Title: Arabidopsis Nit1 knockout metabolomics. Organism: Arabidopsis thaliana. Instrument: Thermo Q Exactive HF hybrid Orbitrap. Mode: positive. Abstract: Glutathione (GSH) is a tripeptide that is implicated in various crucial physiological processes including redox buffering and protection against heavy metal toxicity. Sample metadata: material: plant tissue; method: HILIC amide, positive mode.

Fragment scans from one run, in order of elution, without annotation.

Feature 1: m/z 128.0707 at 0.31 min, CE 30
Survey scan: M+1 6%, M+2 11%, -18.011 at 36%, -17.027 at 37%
strong (>30%): 128.071
medium (5-30%): 82.065 100.076 108.851 110.060

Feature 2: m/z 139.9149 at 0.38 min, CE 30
strong (>30%): 54.028 57.187 59.423 61.284 63.299 64.013 67.227 72.717 116.609 137.391

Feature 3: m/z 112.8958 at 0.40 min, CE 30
strong (>30%): 59.912 112.896

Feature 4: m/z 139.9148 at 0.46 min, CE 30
strong (>30%): 103.155 116.973 120.829 123.313

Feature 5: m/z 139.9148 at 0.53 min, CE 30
strong (>30%): 58.247 59.825 65.694 105.381

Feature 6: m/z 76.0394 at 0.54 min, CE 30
strong (>30%): 58.065 76.039

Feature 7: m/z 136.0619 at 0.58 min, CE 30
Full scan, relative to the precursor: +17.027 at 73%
strong (>30%): 136.062
weak (<5%): 85.035

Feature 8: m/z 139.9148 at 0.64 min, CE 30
strong (>30%): 71.877 72.132 78.262 86.462

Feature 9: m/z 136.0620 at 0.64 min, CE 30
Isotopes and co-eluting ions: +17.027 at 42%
strong (>30%): 136.062
weak (<5%): 119.036

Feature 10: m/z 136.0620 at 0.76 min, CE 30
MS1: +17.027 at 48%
strong (>30%): 136.062
weak (<5%): 67.773

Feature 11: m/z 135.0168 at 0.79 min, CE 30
strong (>30%): 69.080 85.882 92.902 98.994

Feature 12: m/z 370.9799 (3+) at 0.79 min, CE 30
strong (>30%): 135.017 137.014
medium (5-30%): 100.423 129.055 165.990 205.709 507.595 963.107 975.001

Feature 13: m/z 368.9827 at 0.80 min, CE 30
strong (>30%): 135.017
medium (5-30%): 85.025 112.086 308.165

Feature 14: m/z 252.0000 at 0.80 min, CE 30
strong (>30%): 135.017 160.618 219.637
medium (5-30%): 58.702 104.817 118.300

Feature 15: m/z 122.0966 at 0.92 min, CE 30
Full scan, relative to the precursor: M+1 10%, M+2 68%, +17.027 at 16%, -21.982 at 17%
strong (>30%): 122.097
weak (<5%): 79.055

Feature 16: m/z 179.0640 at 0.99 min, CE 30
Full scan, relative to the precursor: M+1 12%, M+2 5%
strong (>30%): 179.064
weak (<5%): 81.070 95.049 95.086 109.101 119.049 119.086 121.101 133.101 137.060 137.096 161.096 161.132 164.040

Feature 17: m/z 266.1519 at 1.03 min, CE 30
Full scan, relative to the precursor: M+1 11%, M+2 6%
strong (>30%): 266.150
medium (5-30%): 59.049 115.075 220.141 248.135
weak (<5%): 86.914

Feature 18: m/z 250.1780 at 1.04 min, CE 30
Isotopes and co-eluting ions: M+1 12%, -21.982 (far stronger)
strong (>30%): 250.178
weak (<5%): 176.071

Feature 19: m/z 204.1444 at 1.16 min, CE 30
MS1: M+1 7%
strong (>30%): 204.144
medium (5-30%): 144.104
weak (<5%): 51.034 51.037 138.128

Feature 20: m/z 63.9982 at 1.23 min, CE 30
strong (>30%): 59.821

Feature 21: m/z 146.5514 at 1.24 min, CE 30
strong (>30%): 55.055 61.011 82.065 87.026 98.060 101.042 104.077

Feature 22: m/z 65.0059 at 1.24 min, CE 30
strong (>30%): 65.006
weak (<5%): 59.967

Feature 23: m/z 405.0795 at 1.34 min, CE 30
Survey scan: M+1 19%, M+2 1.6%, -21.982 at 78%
strong (>30%): 405.079
weak (<5%): 373.139

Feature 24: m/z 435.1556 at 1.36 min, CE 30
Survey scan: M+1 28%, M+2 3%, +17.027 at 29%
strong (>30%): 130.065
weak (<5%): 306.097 318.097

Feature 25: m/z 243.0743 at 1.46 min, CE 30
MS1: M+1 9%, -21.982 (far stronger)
strong (>30%): 243.074
weak (<5%): 243.133

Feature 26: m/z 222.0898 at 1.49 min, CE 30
strong (>30%): 177.074
medium (5-30%): 163.059 176.071 205.069
weak (<5%): 162.055

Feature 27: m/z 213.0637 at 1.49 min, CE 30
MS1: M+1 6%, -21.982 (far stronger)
strong (>30%): 213.064
weak (<5%): 141.000

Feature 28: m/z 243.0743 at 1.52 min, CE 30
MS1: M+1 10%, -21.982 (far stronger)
strong (>30%): 243.074

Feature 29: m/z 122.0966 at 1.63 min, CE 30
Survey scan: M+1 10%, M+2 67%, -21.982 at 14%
strong (>30%): 122.097
weak (<5%): 79.054

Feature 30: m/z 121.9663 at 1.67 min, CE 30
strong (>30%): 94.048
medium (5-30%): 79.054

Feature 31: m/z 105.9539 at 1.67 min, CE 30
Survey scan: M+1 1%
strong (>30%): 64.927
medium (5-30%): 60.045
weak (<5%): 82.938 88.039

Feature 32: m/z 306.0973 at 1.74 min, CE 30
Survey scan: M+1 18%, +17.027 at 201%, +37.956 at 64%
strong (>30%): 130.065

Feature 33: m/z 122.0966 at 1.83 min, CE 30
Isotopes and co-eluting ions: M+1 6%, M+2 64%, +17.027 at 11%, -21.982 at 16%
strong (>30%): 122.097
weak (<5%): 79.054

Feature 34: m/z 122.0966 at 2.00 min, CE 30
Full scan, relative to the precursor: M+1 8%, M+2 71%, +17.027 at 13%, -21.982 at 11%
strong (>30%): 122.097
weak (<5%): 79.054

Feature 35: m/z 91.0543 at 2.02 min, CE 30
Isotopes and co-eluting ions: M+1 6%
strong (>30%): 91.054
medium (5-30%): 65.039

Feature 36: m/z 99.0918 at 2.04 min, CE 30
strong (>30%): 58.065
medium (5-30%): 99.092

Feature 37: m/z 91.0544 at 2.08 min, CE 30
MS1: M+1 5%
strong (>30%): 91.054
medium (5-30%): 65.039

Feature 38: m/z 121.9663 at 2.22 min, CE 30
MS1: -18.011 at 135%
strong (>30%): 79.054 81.070 107.073

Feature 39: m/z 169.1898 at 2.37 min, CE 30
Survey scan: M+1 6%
strong (>30%): 101.060 169.190
medium (5-30%): 59.049

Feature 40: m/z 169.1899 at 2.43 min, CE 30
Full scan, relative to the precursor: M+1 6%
strong (>30%): 101.060 169.190
medium (5-30%): 59.049
weak (<5%): 109.065

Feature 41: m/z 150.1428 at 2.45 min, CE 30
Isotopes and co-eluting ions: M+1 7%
strong (>30%): 91.069
medium (5-30%): 60.081 150.143

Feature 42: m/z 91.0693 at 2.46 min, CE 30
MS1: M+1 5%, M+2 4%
strong (>30%): 91.069
weak (<5%): 65.039

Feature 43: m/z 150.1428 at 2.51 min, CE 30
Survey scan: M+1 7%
strong (>30%): 91.069
medium (5-30%): 60.081 150.143

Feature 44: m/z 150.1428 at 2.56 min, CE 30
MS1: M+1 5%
strong (>30%): 91.069
medium (5-30%): 60.081 150.143

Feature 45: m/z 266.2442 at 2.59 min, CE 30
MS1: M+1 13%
strong (>30%): 102.128
weak (<5%): 248.024

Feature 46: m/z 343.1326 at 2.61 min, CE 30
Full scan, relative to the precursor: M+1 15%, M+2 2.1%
strong (>30%): 130.065

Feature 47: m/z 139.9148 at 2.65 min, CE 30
strong (>30%): 53.963 70.065

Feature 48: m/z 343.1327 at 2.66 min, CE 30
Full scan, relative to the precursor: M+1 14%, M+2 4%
strong (>30%): 130.065

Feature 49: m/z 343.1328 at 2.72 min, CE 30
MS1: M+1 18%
strong (>30%): 130.065
weak (<5%): 147.047 215.184

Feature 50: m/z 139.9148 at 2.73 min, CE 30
strong (>30%): 51.007 85.540 89.755

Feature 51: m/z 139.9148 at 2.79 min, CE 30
strong (>30%): 50.112 65.303 77.323 79.583 91.729 95.264 115.655

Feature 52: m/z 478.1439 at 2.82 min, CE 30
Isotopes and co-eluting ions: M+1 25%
strong (>30%): 316.090
medium (5-30%): 478.143
weak (<5%): 358.102

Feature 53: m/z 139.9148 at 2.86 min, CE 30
strong (>30%): 61.929

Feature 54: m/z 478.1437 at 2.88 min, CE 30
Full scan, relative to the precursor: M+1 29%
strong (>30%): 316.090
medium (5-30%): 478.143
weak (<5%): 358.101

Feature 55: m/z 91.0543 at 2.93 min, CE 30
strong (>30%): 91.054
medium (5-30%): 65.039

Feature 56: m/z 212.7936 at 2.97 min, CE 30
strong (>30%): 81.002 142.004

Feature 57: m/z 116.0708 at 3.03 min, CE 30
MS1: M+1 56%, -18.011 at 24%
strong (>30%): 70.065
medium (5-30%): 116.071
weak (<5%): 70.029

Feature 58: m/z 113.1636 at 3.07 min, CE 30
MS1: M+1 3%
strong (>30%): 67.054 74.999 85.065

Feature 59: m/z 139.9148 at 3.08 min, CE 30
strong (>30%): 116.972 139.914

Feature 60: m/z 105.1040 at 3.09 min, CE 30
strong (>30%): 60.081 61.084
medium (5-30%): 58.065 59.069

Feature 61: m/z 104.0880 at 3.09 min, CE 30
strong (>30%): 60.081
medium (5-30%): 58.065
weak (<5%): 59.073

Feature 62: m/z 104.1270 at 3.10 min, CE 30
strong (>30%): 60.081
medium (5-30%): 58.065

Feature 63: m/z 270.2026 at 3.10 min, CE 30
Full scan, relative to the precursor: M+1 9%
strong (>30%): 104.107
